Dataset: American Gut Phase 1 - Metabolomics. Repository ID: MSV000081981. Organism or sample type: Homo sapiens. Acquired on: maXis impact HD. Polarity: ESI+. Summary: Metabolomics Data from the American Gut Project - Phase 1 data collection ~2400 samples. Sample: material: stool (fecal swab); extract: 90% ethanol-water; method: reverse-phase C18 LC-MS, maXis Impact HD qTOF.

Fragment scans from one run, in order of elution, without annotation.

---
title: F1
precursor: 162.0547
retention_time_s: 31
mz: [91.0526,101.0596,103.0376,116.9472,134.0585,144.0468,148.0330,162.0531]
intensity: [7,7,5,7,18,6,8,100]

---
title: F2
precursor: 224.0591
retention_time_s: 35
mz: [94.0752,116.0476,117.9780,135.0625,137.9593,144.0456,162.0528,164.0302,172.0479,181.1572,182.9642,206.0426]
intensity: [5,5,4,4,4,6,100,4,5,5,4,16]

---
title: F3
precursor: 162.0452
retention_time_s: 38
mz: [115.9633,116.0495,117.0528,121.0666,134.0117,144.0442,148.0346]
intensity: [54,100,48,58,56,92,96]

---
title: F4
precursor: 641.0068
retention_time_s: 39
mz: [279.9436,290.9237,309.0084,353.9519,455.0572,469.0074,477.5525,522.0044,561.9878,582.0307,602.0280,620.2776,641.0101]
intensity: [21,20,11,12,19,13,14,13,15,22,52,11,100]

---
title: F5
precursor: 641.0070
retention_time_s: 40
mz: [188.0824,218.9542,247.9469,336.8207,385.0268,387.0042,428.9327,434.9266,452.8720,455.7147,475.1633,481.1524,481.4738,515.9244,518.2154,519.9850,542.0060,582.0216,592.9888,595.6765,602.0236,641.0071]
intensity: [28,28,29,33,29,45,33,33,29,31,28,31,46,38,33,34,28,28,35,39,100,58]

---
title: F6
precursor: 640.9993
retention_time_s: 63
mz: [226.9122,248.9102,319.9083,348.8210,356.4022,368.8367,388.8126,459.7562,477.9761,519.9506,520.1884,533.4587,540.0060,545.8246,602.0297,617.9716,622.0246,631.0179,641.0059]
intensity: [17,29,15,12,23,16,17,12,19,24,15,16,15,12,100,12,18,18,20]

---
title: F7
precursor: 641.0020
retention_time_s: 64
mz: [132.9827,216.9287,247.0499,261.9884,286.9838,310.9257,329.2013,335.1053,337.9014,357.9414,371.8706,429.0848,459.9760,529.2638,544.7607,549.1144,563.8781,582.0270,594.0182,601.9242,602.0111,641.0031]
intensity: [26,35,33,36,24,27,34,17,16,22,18,31,30,21,24,33,17,17,27,40,40,100]

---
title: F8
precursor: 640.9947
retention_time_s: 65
mz: [127.9892,245.9421,248.9783,316.8814,378.9221,416.9516,478.9375,538.0054,541.0048,545.1276,549.0335,558.6702,562.0135,599.9787,602.0264,639.1024,641.0012]
intensity: [20,16,18,24,23,14,15,16,16,38,18,28,24,21,50,17,100]

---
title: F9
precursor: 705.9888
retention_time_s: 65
mz: [245.9379,287.9476,292.9427,350.0272,373.9645,398.0552,411.0098,442.9833,457.9740,478.9691,536.2629,557.7151,567.0184,574.9060,595.8407,602.0453,628.7721,639.6549,644.0036,645.0010,666.0620,677.9987]
intensity: [5,5,6,8,7,4,4,6,4,6,8,6,6,10,6,8,5,9,100,5,5,5]

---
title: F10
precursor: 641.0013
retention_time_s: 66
mz: [123.9926,200.9438,317.9517,331.0020,343.9104,369.9030,374.0118,471.9313,474.3985,496.0223,502.9832,518.0929,525.0696,538.0263,550.9951,552.7556,562.0124,568.1961,584.8081,602.0255,603.0306,641.0048]
intensity: [24,24,16,13,19,34,13,17,34,19,19,14,12,23,18,20,31,13,15,100,16,51]

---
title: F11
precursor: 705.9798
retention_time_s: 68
mz: [84.9112,86.0955,243.9314,262.1456,292.0029,401.9395,451.8880,456.9781,508.9119,517.9974,601.1534,602.0250,621.9969,642.9982,643.3434,643.8619,644.0104,645.0116,684.0547,686.4409,691.6688,705.9811]
intensity: [9,11,8,13,8,8,9,8,9,13,8,21,10,11,12,8,100,35,9,9,10,50]

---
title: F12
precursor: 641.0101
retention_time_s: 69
mz: [140.0720,248.8169,248.9234,248.9808,359.9443,391.8687,410.6758,415.9784,458.9157,529.8020,539.9890,552.0374,562.0337,564.4156,582.0162,597.8739,597.9835,599.9848,602.0220,603.0342,631.5347,641.0013]
intensity: [15,9,14,12,11,11,12,8,9,9,9,13,13,12,30,9,8,9,29,29,11,100]

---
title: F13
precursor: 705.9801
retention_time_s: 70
mz: [329.9625,414.9662,441.6625,476.0152,562.0145,564.7373,579.2554,587.9130,601.9086,602.0291,603.1641,607.2779,622.0361,623.0234,644.0115,644.5200,645.0043,646.0171,649.8198,651.7935,656.9155,705.9779]
intensity: [6,5,4,8,7,6,6,5,4,11,5,5,12,5,100,5,21,6,5,5,6,32]

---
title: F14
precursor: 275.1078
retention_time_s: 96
mz: [129.1006,130.0802,161.0424,191.0893,257.9136,257.9595,259.1133,275.1104]
intensity: [6,8,5,10,5,6,17,100]

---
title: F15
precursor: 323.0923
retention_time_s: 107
mz: [161.0279,163.1303,173.0399,181.0388,189.0428,207.0670,235.0402,246.9716,247.0354,251.0775,255.0849,256.9001,261.0714,277.0956,279.0505,287.0153,298.8831,302.9799]
intensity: [8,7,10,9,16,8,8,7,7,17,6,8,7,100,5,6,8,7]

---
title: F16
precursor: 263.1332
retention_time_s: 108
mz: [175.0528,183.9123,194.9438,261.1291]
intensity: [4,5,6,100]

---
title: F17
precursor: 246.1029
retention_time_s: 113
mz: [84.0470,118.0655,126.0470,145.9913,146.0582,146.1087,147.0495,188.0703,189.0790,199.9574,202.0822,246.1024]
intensity: [6,8,7,9,13,4,9,78,11,6,4,100]

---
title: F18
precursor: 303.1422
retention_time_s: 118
mz: [135.1215,145.1057,199.1739,214.1133,219.0591,238.8321,248.8740,254.0341,256.9713,284.1794,289.9278,300.0049,301.1337,303.1418]
intensity: [11,7,6,5,6,4,5,7,6,6,6,6,8,100]

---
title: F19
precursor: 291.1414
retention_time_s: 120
mz: [82.0696,101.0029,128.0060,147.0887,148.0803,184.0667,187.9102,194.9418,196.1115,202.9690,219.0518,227.2073,230.1337,232.0710,246.0209,249.8661,259.1157,261.9489,268.0982,275.2439,289.0901,291.1398]
intensity: [4,5,5,4,5,5,6,5,8,4,4,3,4,7,4,7,29,5,6,8,18,100]

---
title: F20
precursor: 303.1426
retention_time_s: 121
mz: [147.0808,161.1364,168.9310,175.0624,189.9955,217.1040,218.9991,229.0101,230.8635,249.0773,249.1490,254.9347,257.1232,262.0428,264.0998,279.0178,297.1548,303.1389]
intensity: [7,9,7,7,7,9,12,6,7,6,8,7,13,8,9,6,7,100]

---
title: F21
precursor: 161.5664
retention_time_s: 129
mz: [84.9541,117.0432,117.9803,118.9989,122.0393,126.0117,126.0439,135.0482,137.9875,139.0505,140.0451,140.0626,145.0119,148.0574,149.0587,152.9771]
intensity: [8,15,9,17,15,20,100,16,9,86,12,9,18,46,12,12]

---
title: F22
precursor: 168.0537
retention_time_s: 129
mz: [84.9604,102.9715,104.0280,113.0351,117.0385,119.0951,121.9726,126.0443,126.9692,133.0161,135.0496,138.9863,139.0516,140.9249,146.0375,148.0580,150.0908,152.0264,155.0453,162.0040,163.0237,168.0533]
intensity: [8,2,3,3,3,3,3,11,3,2,3,3,25,3,4,14,4,3,3,5,4,100]

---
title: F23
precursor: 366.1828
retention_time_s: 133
mz: [107.0472,131.0885,132.0780,243.0058,248.9791,250.9952,264.1260,277.0945,300.9935,312.1145,315.0997,321.1196,341.0499,342.9976,347.1671,347.2058,347.3202,348.1642,349.1768,366.1790]
intensity: [4,4,5,5,5,6,4,5,4,7,5,9,4,5,100,8,4,20,8,32]

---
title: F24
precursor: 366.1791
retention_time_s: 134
mz: [162.0886,181.9707,230.0259,261.0483,303.0599,306.1574,315.0533,327.9709,347.1685,348.1634,349.1674,366.1815]
intensity: [4,7,6,6,5,6,4,7,100,17,4,33]

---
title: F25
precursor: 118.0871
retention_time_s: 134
mz: [89.3831,118.0858]
intensity: [12,100]

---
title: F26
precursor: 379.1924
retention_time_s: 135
mz: [133.9650,158.0970,177.9714,211.1121,244.9263,261.1274,283.0460,289.0832,303.1330,323.9648,330.9689,334.1241,337.1658,339.0773,351.1942,354.7087,355.1904,361.1478,361.3336,377.1427,377.1794,379.1931]
intensity: [6,7,5,6,6,7,6,7,5,7,8,5,7,8,8,8,6,48,7,45,11,100]

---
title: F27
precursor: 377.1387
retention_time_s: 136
mz: [130.9875,133.9556,159.0945,171.0155,200.9892,221.1217,247.9533,267.0474,276.1206,295.0396,319.1281,322.9981,333.0894,333.9803,338.9761,344.1068,344.9177,356.1996,361.1461,366.8380,369.0243,377.1429]
intensity: [6,7,6,6,6,6,11,8,8,6,5,6,5,8,7,9,7,8,21,7,13,100]

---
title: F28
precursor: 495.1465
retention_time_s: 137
mz: [101.1164,133.1024,142.9401,173.0916,201.8450,204.9926,237.0863,239.0830,259.1553,283.1176,299.1389,307.0097,329.0419,375.2055,391.2422,404.8390,413.1737,430.2658,450.1529,489.4688,493.2453,495.1465]
intensity: [5,7,6,7,7,6,8,6,5,6,7,6,8,16,6,6,6,6,5,5,6,100]

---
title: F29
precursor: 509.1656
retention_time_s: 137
mz: [125.0911,133.0849,145.0477,173.0062,177.0493,188.1214,198.0711,239.0818,283.1131,304.1152,319.2473,404.1840,410.0445,414.9121,416.1890,429.0286,442.9774,443.8413,491.9527,495.2141,507.1624,509.1631]
intensity: [8,13,13,6,6,6,10,6,8,7,6,6,8,8,7,6,6,6,6,10,7,100]

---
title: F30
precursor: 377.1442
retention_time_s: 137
mz: [151.0660,156.1207,165.0608,167.0071,177.0203,223.0375,228.0722,273.1337,275.1175,289.0832,301.1137,314.9881,317.9478,318.1167,325.0177,333.1376,337.2132,347.1024,354.9966,361.1357,375.1645,377.1421]
intensity: [6,6,5,7,6,5,8,13,10,5,16,12,6,6,8,8,5,8,7,6,8,100]

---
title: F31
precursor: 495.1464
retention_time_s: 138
mz: [131.0840,183.0775,238.0727,251.0616,257.0945,272.9886,289.1787,297.8428,303.1393,339.2592,369.0211,375.2001,376.2167,383.1879,395.2104,414.2240,431.0407,452.3146,477.2235,480.2511,491.0749,495.1467]
intensity: [5,17,3,4,11,4,3,4,4,4,4,7,3,4,4,4,3,5,4,4,3,100]

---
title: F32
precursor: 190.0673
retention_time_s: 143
mz: [102.9659,110.9763,126.0440,130.0446,134.9653,148.0515,150.9938,152.9533,159.0322,161.0623,165.9750,168.0581,190.0691]
intensity: [8,5,13,9,9,10,7,9,4,32,5,18,100]

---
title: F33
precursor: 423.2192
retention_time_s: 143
mz: [167.0799,193.0794,214.1555,275.9738,289.0616,291.0735,331.2100,362.1474,399.9326,404.1552,405.1763,406.1802,421.1662,421.2312,423.2231]
intensity: [6,7,7,6,11,11,8,7,6,5,41,20,11,14,100]

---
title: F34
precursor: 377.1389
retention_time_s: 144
mz: [81.0711,151.1913,177.0851,185.1311,212.9126,213.8330,227.2027,239.0719,249.0605,263.0044,268.1342,277.1017,319.1359,320.1427,320.8466,327.3928,332.2270,335.1444,347.1768,355.1872,357.9576,377.1431]
intensity: [3,4,2,2,2,3,2,2,3,3,3,2,11,2,2,2,3,2,5,2,2,100]

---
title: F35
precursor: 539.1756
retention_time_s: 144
mz: [190.0997,198.0612,300.0628,363.0634,391.1975,396.8523,397.2452,419.2233,424.2532,429.2303,432.1664,436.9930,439.2369,445.1284,501.7834,501.9832,503.2359,524.1421,529.6882,537.1378,537.1814,539.1709]
intensity: [5,6,6,5,5,5,7,17,7,5,5,5,11,5,6,5,6,5,6,7,7,100]

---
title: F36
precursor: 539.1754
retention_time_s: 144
mz: [156.9974,213.1247,239.0844,266.8513,278.9986,284.9517,327.0589,359.0800,371.1599,375.2201,403.4641,419.2242,420.2336,457.0236,460.2800,500.4553,521.2383,536.9847,537.1584,537.1997,537.2700,539.1740]
intensity: [5,5,4,3,4,3,4,4,3,5,5,10,4,4,6,4,4,4,9,5,7,100]

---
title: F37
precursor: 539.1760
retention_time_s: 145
mz: [100.9490,112.9962,134.0897,193.1237,213.1031,237.0723,240.0993,243.1157,251.0907,259.0560,310.1384,361.0220,386.1301,386.9696,389.1566,403.1915,419.2280,420.2278,461.1439,519.1607,537.1404,539.1764]
intensity: [3,4,4,4,4,4,4,4,5,4,5,3,3,4,3,4,22,10,4,3,3,100]

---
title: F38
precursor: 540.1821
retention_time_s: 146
mz: [166.9969,170.0292,180.0863,197.0934,214.9356,221.0863,286.9222,287.1690,325.1105,331.9411,338.2662,369.1714,394.1626,419.2317,421.2285,457.1163,480.2565,483.9626,523.2513,537.9330,538.2087,540.1769]
intensity: [29,34,48,34,31,32,35,31,29,30,27,29,27,37,29,30,47,41,46,29,34,100]

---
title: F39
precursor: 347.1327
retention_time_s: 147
mz: [83.0476,143.1071,173.0467,181.0011,186.0878,194.0021,195.1285,201.1058,233.0610,254.0700,263.0615,271.0309,273.0960,275.1072,285.1842,290.0142,303.0950,319.1266,329.0930,345.1143,345.1654,347.1297]
intensity: [8,7,10,6,5,5,5,6,6,7,8,11,5,5,7,7,11,7,6,7,5,100]

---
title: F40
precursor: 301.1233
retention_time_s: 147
mz: [81.0705,107.0844,129.0150,132.0743,157.0876,179.1388,187.1108,195.0202,200.8653,203.0219,210.9209,215.1105,218.1019,219.1355,221.1448,238.9722,243.1230,253.2499,255.0246,290.9779,291.1807,299.1055]
intensity: [89,73,84,84,73,86,51,81,76,86,76,68,51,51,100,70,84,70,51,89,43,68]

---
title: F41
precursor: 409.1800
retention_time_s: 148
mz: [407.1892,409.1810]
intensity: [100,60]

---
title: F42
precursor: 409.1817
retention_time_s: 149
mz: [349.1805,407.1888,409.1832]
intensity: [5,100,47]

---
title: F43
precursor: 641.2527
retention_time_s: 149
mz: [89.0596,133.0857,156.0112,177.1102,271.0350,371.2280,372.2286]
intensity: [24,36,20,11,16,100,15]

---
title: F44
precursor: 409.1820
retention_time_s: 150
mz: [349.1844,407.1888,409.1873]
intensity: [12,100,13]

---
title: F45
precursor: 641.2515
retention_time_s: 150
mz: [89.0610,133.0848,156.0099,177.1127,271.0332,371.2275,372.2338]
intensity: [12,29,11,8,16,100,9]

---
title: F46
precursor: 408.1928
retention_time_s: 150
mz: [349.1832,350.1875,408.1912]
intensity: [60,7,100]

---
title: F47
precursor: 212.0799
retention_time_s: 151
mz: [84.9582,89.0576,105.0686,108.0424,121.9419,125.9850,136.0744,137.0952,139.0485,146.0414,155.1522,161.0643,174.0784,177.0455,182.0531,183.0802,187.9781,193.0873,207.0551,212.0805]
intensity: [5,5,4,3,5,4,6,3,10,3,3,13,10,3,4,25,4,4,4,100]

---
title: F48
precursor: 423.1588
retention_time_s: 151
mz: [207.0621,295.0745,305.1558,363.0087,363.1595,364.1646,365.1663,394.9731,421.1690,423.1593]
intensity: [5,5,6,4,19,6,6,4,100,51]

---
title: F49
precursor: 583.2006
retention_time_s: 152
mz: [125.0049,133.0879,145.0831,239.0891,269.9324,309.9835,349.1758,359.8012,421.2197,425.6824,463.2510,464.2564,465.2632,465.6916,469.0685,481.2629,483.2692,484.2744,515.5021,565.9889,581.1850,583.1984]
intensity: [5,5,5,8,5,7,5,5,5,5,16,10,6,5,5,9,10,9,8,5,5,100]

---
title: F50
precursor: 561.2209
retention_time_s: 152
mz: [122.0589,131.0856,185.1359,225.9344,239.0754,241.0886,242.0905,285.0567,293.0108,294.0143,302.0876,344.9982,403.1160,409.9157,419.1374,444.7522,478.9973,481.1638,481.2603,482.2700,499.8669,513.1279]
intensity: [9,8,8,6,18,6,7,8,18,9,8,7,6,7,7,8,6,7,100,17,7,8]

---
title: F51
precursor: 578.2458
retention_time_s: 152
mz: [233.0686,291.1355,481.2601,482.2700,483.2701,497.2303]
intensity: [5,4,100,19,9,10]

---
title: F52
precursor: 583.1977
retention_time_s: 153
mz: [254.1214,274.9348,308.9981,317.0599,357.1864,413.9812,415.1901,442.0637,445.4716,463.2503,464.1086,466.0664,470.9799,476.0190,483.2747,492.2072,558.0114,559.0048,567.2830,581.1687,581.3378,583.2032]
intensity: [5,5,5,4,11,6,5,5,5,19,5,7,5,5,9,5,5,5,6,7,5,100]

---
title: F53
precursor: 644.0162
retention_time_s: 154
mz: [141.9813,270.0098,311.9822,323.1219,328.8671,362.8136,447.1497,481.2545,483.2565,502.9918,517.9803,564.1724,565.3268,567.2877,601.1115,602.0173,631.2647,640.3171,640.9991,641.2437,642.0090,644.0190]
intensity: [19,27,19,19,22,20,19,50,26,19,19,21,19,20,21,27,45,20,75,53,27,100]

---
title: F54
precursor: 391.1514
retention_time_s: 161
mz: [81.1011,109.1000,186.9634,212.9194,240.0737,250.0924,259.0480,309.1844,319.1290,320.1451,321.1369,346.1620,347.1127,349.0665,358.0137,361.0200,367.0529,369.3387,373.1017,375.1708,376.1344,389.1443]
intensity: [44,46,44,37,28,54,37,75,100,68,32,67,46,39,65,60,30,40,63,74,47,32]

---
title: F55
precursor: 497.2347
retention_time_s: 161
mz: [495.1586,495.2414,497.2356]
intensity: [5,100,77]

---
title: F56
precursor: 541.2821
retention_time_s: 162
mz: [133.1022,163.0277,174.8124,207.0493,251.0831,277.0995,331.0874,386.9774,446.9570,453.1358,461.0775,463.2119,481.2732,485.5875,497.2239,498.2355,523.2708,524.2604,524.2884,539.2181,539.2697,541.2838]
intensity: [3,5,3,6,10,9,5,4,4,4,3,4,8,3,25,10,23,5,4,5,7,100]

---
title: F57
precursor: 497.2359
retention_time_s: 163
mz: [437.2360,495.2406,497.2372]
intensity: [10,100,23]

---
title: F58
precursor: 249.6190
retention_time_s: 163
mz: [90.0632,121.0610,139.0522,143.0033,145.0168,161.0654,163.0280,177.0431,179.0242,181.0411,183.0768,189.0424,190.0505,196.0782,205.0927,207.0515,215.0561,218.0954,225.0629,227.1046,232.0535,248.1095]
intensity: [7,7,14,7,12,67,28,7,6,10,39,18,6,6,57,31,9,13,13,100,6,9]

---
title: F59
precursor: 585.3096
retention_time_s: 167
mz: [157.0272,189.0439,227.0931,233.0722,239.1290,271.1352,277.0938,317.1262,353.1004,366.6617,392.1300,507.2400,525.2935,526.2927,541.2493,542.2245,546.0892,567.2997,569.3064,583.1936,583.2938,585.3107]
intensity: [6,8,5,19,6,5,5,6,7,5,6,6,11,7,50,6,6,33,7,5,31,100]

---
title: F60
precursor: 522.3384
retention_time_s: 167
mz: [89.0592,133.0854,177.1121,221.1375,503.3060,504.3098,505.3119,520.3331,522.3367]
intensity: [48,43,20,6,100,23,5,86,5]
